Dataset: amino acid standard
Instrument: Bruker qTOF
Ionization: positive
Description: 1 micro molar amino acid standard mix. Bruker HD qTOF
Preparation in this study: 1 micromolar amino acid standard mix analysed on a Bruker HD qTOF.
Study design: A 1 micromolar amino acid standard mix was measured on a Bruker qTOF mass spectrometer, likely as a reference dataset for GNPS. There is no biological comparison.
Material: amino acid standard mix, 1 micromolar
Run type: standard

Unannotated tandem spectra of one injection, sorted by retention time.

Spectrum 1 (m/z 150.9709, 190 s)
137.033=100, 119.021=74, 109.067=53, 135.104=49, 101.010=39, 107.087=38, 133.104=31, 105.072=29, 135.047=21, 123.082=20

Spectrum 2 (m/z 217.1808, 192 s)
111.119=100, 129.130=21, 173.085=19, 183.105=18, 129.071=16, 155.074=13, 170.983=12, 151.078=12, 169.089=10, 111.046=10

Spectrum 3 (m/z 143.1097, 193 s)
125.099=100, 107.087=48, 143.110=43, 111.057=27, 116.073=25, 125.062=20, 125.037=19, 127.078=19, 109.103=18, 109.031=12

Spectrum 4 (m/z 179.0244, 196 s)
179.027=100, 165.011=93, 105.035=70, 163.079=60, 151.045=41, 119.087=40, 151.031=39, 161.033=38, 161.097=36, 129.057=29

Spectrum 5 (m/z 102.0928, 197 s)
102.093=100, 102.129=46, 101.081=15, 102.065=1, 101.061=1

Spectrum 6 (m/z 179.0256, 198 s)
179.026=100, 165.011=92, 163.079=74, 105.035=74, 151.046=45, 119.088=38, 161.033=36, 150.972=35, 165.980=34, 151.032=33

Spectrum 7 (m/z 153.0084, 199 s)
153.010=100, 134.999=85, 116.988=64, 138.994=38, 120.983=28, 135.104=19, 139.029=15, 135.047=15, 121.039=11, 121.021=9

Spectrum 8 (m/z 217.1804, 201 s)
111.119=100, 129.129=19, 173.084=19, 183.105=16, 129.071=16, 155.073=15, 170.984=11, 169.089=11, 111.046=10, 125.098=10

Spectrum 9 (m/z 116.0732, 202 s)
116.073=100, 100.077=1, 100.115=1, 99.082=1

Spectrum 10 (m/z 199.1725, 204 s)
170.983=100, 152.973=36, 156.967=25, 153.010=23, 135.000=17, 116.988=14, 111.119=13, 150.957=13, 138.956=11, 166.990=11

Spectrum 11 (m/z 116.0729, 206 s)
116.073=100, 100.994=2, 97.067=1, 99.045=1, 100.078=1

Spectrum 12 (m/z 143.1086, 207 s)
125.098=100, 107.088=49, 143.109=48, 125.062=27, 111.056=27, 116.072=16, 127.077=15, 125.038=14, 109.103=13, 124.059=12

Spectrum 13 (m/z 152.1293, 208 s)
134.999=100, 116.988=77, 135.104=71, 138.994=48, 135.046=41, 120.983=34, 109.067=27, 138.034=21, 137.032=19, 107.088=18

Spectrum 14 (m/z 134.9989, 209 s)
109.013=100, 107.051=53, 116.073=30, 107.088=25, 134.999=18, 103.042=16, 117.075=15, 116.989=14, 133.030=12, 121.091=12

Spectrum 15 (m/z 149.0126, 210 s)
131.052=100, 132.104=69, 116.072=48, 105.035=43, 121.104=23, 103.056=21, 134.998=20, 115.040=19, 105.071=19, 131.088=17

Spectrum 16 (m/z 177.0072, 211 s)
149.024=100, 163.049=96, 167.027=70, 159.082=27, 129.057=26, 115.078=24, 111.046=23, 161.083=22, 162.960=19, 143.074=17

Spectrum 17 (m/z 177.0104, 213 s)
149.026=100, 163.048=96, 167.026=59, 159.083=22, 129.057=21, 121.104=21, 115.078=19, 161.086=17, 131.088=16, 143.074=15

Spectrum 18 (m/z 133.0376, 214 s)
116.073=100, 114.094=32, 115.078=22, 105.072=20, 115.055=9, 117.074=5, 116.109=3, 103.056=3, 102.095=2, 119.020=2

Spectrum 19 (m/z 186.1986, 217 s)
141.017=100, 133.104=67, 107.088=65, 172.980=51, 109.104=47, 123.119=44, 141.141=37, 151.115=33, 158.963=24, 105.072=20

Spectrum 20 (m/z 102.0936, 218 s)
102.093=100, 100.076=1

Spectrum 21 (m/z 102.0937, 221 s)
102.094=100, 102.130=51, 101.081=17, 102.000=1

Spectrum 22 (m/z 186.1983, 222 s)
141.017=100, 133.104=70, 107.088=66, 172.979=58, 109.104=53, 123.119=44, 151.115=39, 141.141=33, 158.963=24, 186.199=20

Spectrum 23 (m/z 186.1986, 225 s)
141.017=100, 133.104=83, 107.088=75, 172.980=64, 109.103=57, 123.119=47, 151.115=39, 158.963=30, 105.072=19, 154.969=18

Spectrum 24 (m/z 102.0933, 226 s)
102.093=100, 102.130=57, 101.080=14, 101.062=2, 102.058=1

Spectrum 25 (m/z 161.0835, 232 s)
133.067=100, 144.068=75, 129.057=64, 115.078=36, 101.062=27, 111.046=23, 143.108=22, 117.072=17, 116.073=14, 143.088=13

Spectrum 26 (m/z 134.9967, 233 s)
109.013=100, 107.052=62, 116.073=34, 107.088=27, 133.032=26, 117.074=26, 134.999=21, 105.071=14, 116.991=14, 121.089=14

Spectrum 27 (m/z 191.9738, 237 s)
179.027=100, 119.052=97, 143.073=85, 164.988=70, 115.078=65, 160.963=60, 111.046=57, 161.085=55, 158.966=47, 114.094=47

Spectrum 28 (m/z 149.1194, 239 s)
131.052=100, 132.105=59, 105.036=43, 116.073=33, 134.998=20, 103.056=16, 116.989=16, 132.084=16, 115.077=16, 121.104=15

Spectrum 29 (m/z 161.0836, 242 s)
133.067=100, 129.057=99, 144.069=70, 101.062=48, 115.077=40, 111.046=24, 143.109=21, 143.087=15, 116.073=14, 117.072=12

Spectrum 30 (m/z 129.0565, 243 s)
111.083=100, 112.101=25, 111.048=21, 113.062=18, 112.084=14, 102.093=12, 111.117=12, 111.023=9, 110.106=9, 110.070=5

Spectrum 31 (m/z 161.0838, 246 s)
133.067=100, 129.057=90, 144.069=65, 101.062=42, 115.078=33, 111.046=24, 143.109=20, 117.072=16, 130.055=13, 127.037=12

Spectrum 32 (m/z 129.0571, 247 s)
111.082=100, 113.062=23, 112.101=21, 111.047=17, 102.093=15, 111.118=15, 112.079=11, 111.021=9, 114.031=6, 110.103=6

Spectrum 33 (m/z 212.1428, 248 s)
195.126=100, 179.027=76, 195.021=68, 133.089=67, 167.025=61, 183.021=60, 149.063=55, 167.087=49, 177.167=49, 121.104=41

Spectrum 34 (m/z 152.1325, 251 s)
134.999=100, 116.988=69, 135.104=68, 138.994=41, 135.047=35, 120.983=30, 109.067=22, 117.093=19, 139.027=18, 137.033=17

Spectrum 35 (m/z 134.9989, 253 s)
109.013=100, 107.051=52, 116.073=25, 117.074=21, 134.999=18, 107.087=18, 133.032=15, 103.040=13, 116.988=12, 115.055=11

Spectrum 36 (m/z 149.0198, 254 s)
131.053=100, 132.104=59, 105.035=55, 116.073=46, 134.999=32, 131.089=28, 103.056=22, 121.103=21, 116.987=18, 105.074=17

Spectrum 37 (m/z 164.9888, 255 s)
120.083=100, 137.032=85, 119.021=57, 150.972=44, 101.010=33, 136.956=29, 151.047=22, 154.968=16, 133.032=13, 105.035=10

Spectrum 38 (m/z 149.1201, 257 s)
131.052=100, 132.104=57, 105.035=39, 116.073=32, 103.056=18, 105.071=17, 121.103=16, 115.042=15, 134.998=15, 121.030=13

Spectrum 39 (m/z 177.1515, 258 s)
149.026=100, 163.048=65, 129.057=52, 167.027=32, 115.078=20, 159.083=19, 143.074=18, 161.087=18, 121.103=16, 111.046=16

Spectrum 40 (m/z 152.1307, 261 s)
134.999=100, 135.104=84, 116.988=64, 138.994=44, 135.047=37, 120.983=31, 109.067=23, 139.029=22, 107.088=21, 117.093=20

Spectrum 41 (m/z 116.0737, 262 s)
116.073=100, 99.047=2, 100.994=1, 100.079=1, 97.084=1, 114.094=1, 98.070=1

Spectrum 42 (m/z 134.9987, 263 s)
121.042=100, 114.094=21, 116.073=16, 109.013=16, 133.068=9, 115.077=8, 121.102=7, 105.072=7, 109.067=5, 107.051=4

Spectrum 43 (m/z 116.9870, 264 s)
100.114=100, 100.078=27, 115.056=12, 99.049=5, 100.998=5, 101.060=4, 98.068=2

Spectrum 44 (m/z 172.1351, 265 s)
109.104=100, 158.967=87, 141.017=77, 155.110=72, 126.947=72, 137.099=46, 144.951=39, 112.969=36, 114.094=35, 153.011=32

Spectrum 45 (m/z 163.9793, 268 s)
137.032=100, 150.972=67, 119.021=63, 136.956=49, 122.099=42, 115.042=37, 101.011=36, 105.036=35, 129.058=33, 147.047=29

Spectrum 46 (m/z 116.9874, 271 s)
100.114=100, 100.078=17, 115.055=13, 101.061=10, 99.045=5, 100.996=3, 98.996=2

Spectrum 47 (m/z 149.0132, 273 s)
131.052=100, 132.104=48, 105.035=44, 116.073=43, 103.057=25, 121.102=19, 115.041=18, 134.999=18, 105.073=17, 113.062=16

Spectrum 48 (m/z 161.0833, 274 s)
129.057=100, 133.067=74, 144.069=51, 101.062=45, 115.078=28, 111.046=19, 143.109=15, 117.073=14, 143.087=10, 127.077=9

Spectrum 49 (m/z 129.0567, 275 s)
111.083=100, 113.062=22, 111.045=22, 111.023=17, 112.102=16, 112.080=15, 111.119=14, 102.092=9, 110.107=7, 110.070=4

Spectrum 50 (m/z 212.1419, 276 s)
195.126=100, 179.026=85, 167.087=83, 167.025=79, 195.021=75, 133.088=71, 111.023=66, 183.021=62, 149.062=60, 139.055=59

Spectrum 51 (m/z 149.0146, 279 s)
131.051=100, 132.105=62, 116.073=45, 105.035=38, 103.056=20, 130.053=19, 121.103=19, 133.067=15, 115.040=15, 107.075=14

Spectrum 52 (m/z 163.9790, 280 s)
137.032=100, 150.972=71, 119.021=70, 122.099=50, 136.956=49, 105.035=46, 147.047=44, 101.010=44, 129.058=37, 149.033=34

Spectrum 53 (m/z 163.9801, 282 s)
137.032=100, 119.022=68, 150.972=48, 136.955=37, 101.011=36, 122.099=30, 129.058=30, 105.036=28, 149.032=26, 151.048=23

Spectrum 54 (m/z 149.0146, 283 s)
131.051=100, 132.105=57, 105.036=46, 116.073=44, 103.056=21, 121.104=20, 121.068=16, 116.989=16, 130.051=15, 131.086=14

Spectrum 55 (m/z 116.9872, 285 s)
100.115=100, 100.078=34, 115.057=13, 101.061=5, 99.045=5, 100.996=2

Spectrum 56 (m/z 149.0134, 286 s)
131.051=100, 116.073=57, 132.105=57, 105.036=45, 103.056=26, 131.088=23, 134.999=19, 121.104=17, 130.053=14, 133.065=14

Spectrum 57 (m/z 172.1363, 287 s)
109.103=100, 158.966=73, 126.948=72, 141.016=69, 155.110=60, 112.968=41, 137.098=37, 144.949=35, 157.968=34, 153.010=27

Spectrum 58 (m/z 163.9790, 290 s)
137.032=100, 150.971=74, 119.021=71, 122.099=49, 136.956=45, 105.035=43, 147.047=39, 129.057=35, 101.010=35, 149.032=35

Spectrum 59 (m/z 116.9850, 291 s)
100.114=100, 100.076=20, 115.057=12, 99.046=9, 101.065=5, 106.970=2, 100.995=2

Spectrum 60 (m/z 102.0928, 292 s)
102.093=100, 81.054=1

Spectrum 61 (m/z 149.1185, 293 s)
131.052=100, 132.104=57, 105.036=41, 116.072=27, 121.102=26, 103.056=25, 105.072=19, 115.041=18, 115.078=15, 133.067=14

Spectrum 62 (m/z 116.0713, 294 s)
116.073=100, 99.048=1, 100.995=1, 114.092=1, 98.073=1, 100.078=1

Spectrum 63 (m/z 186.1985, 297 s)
141.017=100, 133.104=69, 107.088=66, 172.979=58, 109.104=51, 123.119=43, 151.114=33, 141.141=28, 158.962=27, 105.072=22

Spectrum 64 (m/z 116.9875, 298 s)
100.114=100, 100.078=40, 115.060=10, 99.046=5, 101.064=5, 101.993=2, 99.081=2, 102.069=2, 102.998=2

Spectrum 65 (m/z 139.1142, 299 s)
121.042=100, 139.115=49, 121.103=10, 122.046=5, 111.023=2, 105.072=2

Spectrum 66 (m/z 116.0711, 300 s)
116.073=100, 100.996=1, 100.079=1, 99.053=1, 100.119=1

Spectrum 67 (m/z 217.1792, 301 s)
111.119=100, 129.130=22, 183.105=18, 173.085=17, 129.071=14, 155.075=13, 169.089=12, 170.982=11, 111.046=10, 202.993=9

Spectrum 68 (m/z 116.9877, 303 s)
100.114=100, 100.078=25, 115.056=13, 101.063=5, 100.996=5, 99.046=5, 98.067=4

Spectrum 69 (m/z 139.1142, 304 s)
121.042=100, 139.114=51, 121.103=11, 122.046=5, 105.072=2, 111.023=2

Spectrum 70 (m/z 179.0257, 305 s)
179.028=100, 163.079=88, 165.011=88, 105.036=79, 129.057=55, 119.088=47, 161.033=43, 161.098=39, 150.972=39, 165.981=37

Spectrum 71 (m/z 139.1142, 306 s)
121.042=100, 139.114=52, 121.103=11, 122.046=6, 111.023=2

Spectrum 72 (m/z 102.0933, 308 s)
102.093=100, 102.130=46, 101.081=18, 101.060=1

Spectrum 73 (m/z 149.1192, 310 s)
131.052=100, 132.104=55, 105.036=41, 116.072=27, 121.103=20, 103.056=16, 134.999=14, 115.041=14, 131.085=14, 105.073=14

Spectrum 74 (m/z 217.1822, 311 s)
111.119=100, 129.130=22, 173.085=19, 183.105=18, 129.071=17, 155.073=15, 169.089=11, 111.046=11, 151.078=10, 170.984=10

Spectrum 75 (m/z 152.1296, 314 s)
134.999=100, 135.104=91, 116.988=79, 138.994=49, 135.047=42, 120.983=35, 109.067=28, 107.088=24, 117.094=24, 137.032=20

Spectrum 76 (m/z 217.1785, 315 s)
111.119=100, 129.130=19, 173.085=16, 183.106=16, 129.071=15, 155.073=13, 170.982=11, 111.046=11, 151.079=9, 169.089=9

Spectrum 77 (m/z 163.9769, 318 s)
137.032=100, 119.021=76, 150.971=63, 136.956=56, 122.099=52, 101.010=41, 151.048=37, 105.036=35, 149.032=34, 147.079=34

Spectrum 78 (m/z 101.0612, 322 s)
101.062=100, 98.061=70

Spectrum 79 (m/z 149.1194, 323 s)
131.052=100, 132.104=63, 105.036=36, 116.072=32, 115.043=19, 121.104=18, 103.057=18, 115.077=15, 133.066=14, 132.080=13

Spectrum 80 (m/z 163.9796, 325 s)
137.032=100, 119.021=74, 150.972=57, 136.956=45, 129.057=41, 101.010=41, 122.098=40, 105.035=37, 151.048=33, 147.047=32

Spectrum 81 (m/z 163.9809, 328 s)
137.032=100, 119.021=81, 150.972=66, 136.956=45, 101.010=40, 122.099=39, 129.057=37, 151.047=32, 149.031=31, 105.035=30

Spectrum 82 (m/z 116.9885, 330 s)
100.114=100, 100.078=14, 115.058=8, 99.045=7, 101.000=2

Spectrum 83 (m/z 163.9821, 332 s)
137.032=100, 119.021=72, 150.972=55, 136.956=42, 122.099=40, 101.011=39, 149.032=28, 105.036=28, 129.057=28, 154.966=26

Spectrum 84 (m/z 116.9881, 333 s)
100.114=100, 100.078=24, 99.047=9, 101.059=5, 115.054=5, 98.072=2, 101.083=2

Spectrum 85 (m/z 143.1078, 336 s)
125.098=100, 143.109=51, 107.087=50, 116.073=23, 127.080=21, 125.065=20, 111.057=18, 125.038=16, 111.083=16, 124.060=13

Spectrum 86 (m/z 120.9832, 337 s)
118.125=100, 118.089=21, 100.115=17, 107.076=11, 119.128=10, 105.072=6, 106.068=5, 119.089=4, 117.073=4, 100.078=3

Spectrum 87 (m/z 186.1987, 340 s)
141.016=100, 107.088=68, 133.104=60, 172.979=59, 123.119=54, 109.103=48, 141.141=38, 151.115=36, 158.963=26, 186.198=21

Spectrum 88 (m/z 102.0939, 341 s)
102.093=100, 102.130=58, 101.081=18, 102.062=1, 101.113=1

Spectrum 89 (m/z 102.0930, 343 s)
102.094=100, 99.071=1, 100.067=1

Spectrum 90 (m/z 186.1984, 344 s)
141.017=100, 172.979=62, 107.088=49, 109.103=46, 133.104=45, 123.119=36, 158.962=26, 151.115=25, 154.967=18, 105.072=11

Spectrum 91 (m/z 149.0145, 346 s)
131.052=100, 132.104=52, 116.073=40, 105.035=32, 103.056=26, 115.042=21, 121.103=19, 131.085=18, 134.998=16, 115.079=16

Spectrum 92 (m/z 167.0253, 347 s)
111.023=100, 153.010=13, 134.999=10, 139.055=8, 116.988=8, 138.994=4, 120.083=4, 120.983=3, 105.036=2

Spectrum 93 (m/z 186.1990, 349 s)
141.017=100, 107.088=66, 172.979=61, 133.104=60, 109.103=51, 123.120=41, 141.142=41, 151.115=32, 158.963=25, 154.968=19

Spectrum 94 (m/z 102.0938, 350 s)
102.093=100, 102.130=46, 101.081=14, 102.059=1

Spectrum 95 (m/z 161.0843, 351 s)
133.067=100, 129.057=87, 144.068=83, 115.078=41, 101.062=41, 111.046=27, 143.109=22, 117.072=18, 116.073=16, 130.055=14

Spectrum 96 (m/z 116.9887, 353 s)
100.114=100, 100.077=24, 115.056=10, 101.066=5, 100.994=3, 99.046=3, 114.096=2

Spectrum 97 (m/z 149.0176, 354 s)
131.052=100, 132.104=60, 116.073=51, 105.036=43, 103.056=26, 121.104=22, 131.086=20, 132.082=19, 105.071=17, 134.999=17

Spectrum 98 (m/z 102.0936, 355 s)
102.093=100, 100.091=1

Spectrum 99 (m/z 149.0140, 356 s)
131.052=100, 132.103=44, 116.073=42, 105.036=32, 103.056=25, 121.103=20, 130.052=15, 113.061=15, 115.041=15, 121.066=13

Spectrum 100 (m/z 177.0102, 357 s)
149.025=100, 163.049=72, 167.027=45, 159.083=29, 129.058=27, 115.078=21, 131.088=18, 161.085=18, 143.074=16, 111.047=14

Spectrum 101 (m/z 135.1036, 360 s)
109.013=100, 107.051=51, 107.089=18, 116.074=18, 117.074=16, 103.041=12, 116.986=12, 133.031=10, 121.091=10, 106.072=9

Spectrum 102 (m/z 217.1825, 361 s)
111.119=100, 129.130=19, 173.085=18, 183.105=16, 129.072=15, 170.984=12, 169.090=12, 151.078=12, 155.073=11, 125.099=11

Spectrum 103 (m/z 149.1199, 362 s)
131.052=100, 132.104=94, 116.073=37, 105.035=34, 103.056=30, 121.103=26, 115.042=20, 105.072=19, 134.998=18, 115.077=17

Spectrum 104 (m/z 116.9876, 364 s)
100.114=100, 100.078=28, 115.056=14, 99.046=4, 114.003=2

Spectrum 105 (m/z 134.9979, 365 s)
109.012=100, 107.051=62, 107.087=24, 116.072=24, 117.073=20, 103.042=16, 106.072=13, 133.032=13, 116.989=12, 118.071=10

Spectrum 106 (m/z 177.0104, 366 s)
163.049=100, 167.026=91, 149.024=79, 159.083=24, 115.078=21, 129.057=19, 111.046=19, 161.083=18, 143.073=16, 131.005=14

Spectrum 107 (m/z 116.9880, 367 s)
100.114=100, 100.076=30, 101.061=6, 99.046=5, 115.055=4

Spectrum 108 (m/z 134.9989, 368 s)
109.013=100, 107.052=67, 116.073=43, 117.075=25, 134.999=24, 133.032=24, 107.088=24, 103.042=20, 116.989=18, 121.089=11

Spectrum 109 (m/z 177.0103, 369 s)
149.025=100, 163.048=79, 167.027=49, 129.057=37, 159.083=25, 161.085=23, 131.088=22, 115.078=22, 111.046=19, 162.961=17

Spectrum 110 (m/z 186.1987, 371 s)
141.016=100, 107.088=68, 172.979=64, 133.104=63, 109.104=54, 123.119=48, 141.141=43, 151.115=32, 158.962=28, 186.197=21

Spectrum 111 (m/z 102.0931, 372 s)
102.093=100, 102.130=49, 101.081=18, 102.058=1

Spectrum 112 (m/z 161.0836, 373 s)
133.067=100, 144.068=76, 129.057=56, 115.077=37, 101.062=25, 111.046=24, 143.109=21, 117.072=17, 143.088=16, 116.074=16

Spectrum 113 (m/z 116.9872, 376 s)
100.114=100, 100.080=28, 115.059=8, 99.044=7, 101.062=6, 114.092=2, 114.049=2

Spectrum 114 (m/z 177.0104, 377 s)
149.025=100, 163.048=73, 167.027=44, 129.057=30, 159.083=20, 115.077=19, 143.073=16, 131.088=16, 161.084=16, 111.047=15

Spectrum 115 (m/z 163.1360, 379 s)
149.032=100, 105.036=99, 145.068=96, 121.067=82, 117.073=73, 122.099=39, 129.058=32, 147.047=31, 115.054=29, 127.078=28

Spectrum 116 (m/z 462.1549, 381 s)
359.036=100, 445.132=71, 429.099=55, 167.059=40, 446.129=20, 360.038=15, 430.100=15, 223.067=14, 447.110=12, 225.048=9

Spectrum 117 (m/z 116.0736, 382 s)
116.073=100, 99.047=2, 100.076=1, 98.071=1, 100.113=1, 100.996=1, 98.097=1

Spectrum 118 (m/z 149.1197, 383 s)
131.052=100, 132.104=54, 105.036=47, 116.074=38, 103.056=23, 115.042=20, 105.071=19, 121.106=17, 132.082=15, 134.998=15
